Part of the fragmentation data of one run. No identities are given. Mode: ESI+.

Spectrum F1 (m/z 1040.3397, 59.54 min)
> 30 %	280.9310; 341.0320; 354.9933; 429.0354; 503.0594; 963.2449
5–30 %	266.9740; 324.9916; 371.1331; 445.1334; 503.6629; 519.1420; 977.2006
≤ 5 %	249.0353; 264.9938; 415.1504; 430.2643; 576.9590; 725.2322; 741.1223; 962.0173; 1022.1731

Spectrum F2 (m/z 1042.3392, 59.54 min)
> 30 %	281.0439; 340.9851; 355.0422; 357.0789; 429.0728; 430.2049; 431.0994; 503.2285; 504.1876; 505.1878; 965.1890; 979.2963
5–30 %	282.0262; 283.0322; 342.0424; 343.0418; 356.1091; 371.1911; 445.2062; 447.1454; 964.0779; 1024.1011

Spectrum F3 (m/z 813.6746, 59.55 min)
> 30 %	183.9833; 753.5504
5–30 %	184.9624; 629.5615; 752.5426; 754.5427; 794.7096; 795.6858
≤ 5 %	185.9615; 207.9511; 524.3650; 606.6829; 627.5085; 628.5234; 630.5654; 715.6135

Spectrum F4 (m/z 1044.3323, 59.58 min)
> 30 %	357.0752; 429.1042; 430.0628; 431.1353; 432.3398; 433.1228; 505.0911; 506.1176; 507.1901; 522.1712; 967.3286; 981.2938
5–30 %	283.0603; 284.1193; 341.0442; 344.0911; 355.0964; 447.1578; 503.4525; 504.0933; 522.9738; 966.4622

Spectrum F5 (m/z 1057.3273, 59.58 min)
> 30 %	355.0955; 447.1811; 505.2312; 622.8529; 784.5791; 821.7788; 892.3605; 996.9252; 1025.8877
5–30 %	349.0752; 429.0321; 429.9972; 433.1984; 455.2785; 457.1991; 616.7950; 697.2205; 706.6051; 733.7183; 898.9402; 963.6349; 996.1036

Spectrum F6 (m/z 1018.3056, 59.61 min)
> 30 %	1018.3114
5–30 %	1017.4200

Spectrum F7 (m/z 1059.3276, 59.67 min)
> 30 %	433.4294; 460.2740; 592.5820; 722.5944; 744.7059; 811.7058; 872.1947; 875.7081; 922.8268; 944.8668; 945.8171; 960.0701; 972.2434; 999.9220; 1005.7224; 1029.4071; 1040.7240; 1041.7410
5–30 %	625.5093; 699.7933; 786.2482; 912.1271

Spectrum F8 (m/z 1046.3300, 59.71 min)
> 30 %	282.0046; 342.9508; 356.1456; 357.1030; 431.1530; 432.1277; 505.1327; 506.1793; 969.2784; 983.2572; 1027.9646
5–30 %	281.1216; 283.1010; 342.2126; 358.0747; 433.2187; 445.2195; 503.8837; 507.1512; 968.3008; 1010.1824; 1029.3340

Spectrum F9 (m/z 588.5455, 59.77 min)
> 30 %	262.2019; 314.2341; 315.2352; 553.5610; 570.6199; 571.5917
5–30 %	280.2278; 313.2466; 525.5850; 558.6453; 588.5408
≤ 5 %	239.1874; 250.2628; 263.2268; 283.2874; 306.2706; 315.9962; 326.3149; 507.4867; 543.4893; 551.7542; 552.5049

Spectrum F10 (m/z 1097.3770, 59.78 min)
> 30 %	771.9575; 787.7496; 993.8248; 1009.8781; 1038.0428; 1078.9933; 1079.9513
5–30 %	349.3350; 603.3685; 664.2941; 704.4052; 781.3064; 786.3075; 819.8364; 857.1453; 890.3308; 934.8555; 974.6307; 980.7531; 1035.6012; 1064.9496; 1066.1562

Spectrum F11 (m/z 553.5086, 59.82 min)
> 30 %	239.1895; 240.1830; 553.5154
5–30 %	123.0297; 137.1003; 221.1537; 241.1589
≤ 5 %	124.0077; 125.1502; 138.0546; 151.0659; 152.1376; 165.1311; 166.1253; 222.1819

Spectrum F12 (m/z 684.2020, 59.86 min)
> 30 %	149.0450; 221.0845; 225.0430; 341.0183; 355.0702; 359.0289; 429.0891
5–30 %	167.0555; 223.0635; 239.0950; 281.0514; 285.0099; 299.0622; 400.9850; 418.9954; 475.0042
≤ 5 %	147.0656; 207.0321; 266.9992; 295.1032; 324.9864; 415.0373

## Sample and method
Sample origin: Mus musculus
Acquired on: LTQ Orbitrap Velos Pro
Material: lung
Time: 1 days
Method: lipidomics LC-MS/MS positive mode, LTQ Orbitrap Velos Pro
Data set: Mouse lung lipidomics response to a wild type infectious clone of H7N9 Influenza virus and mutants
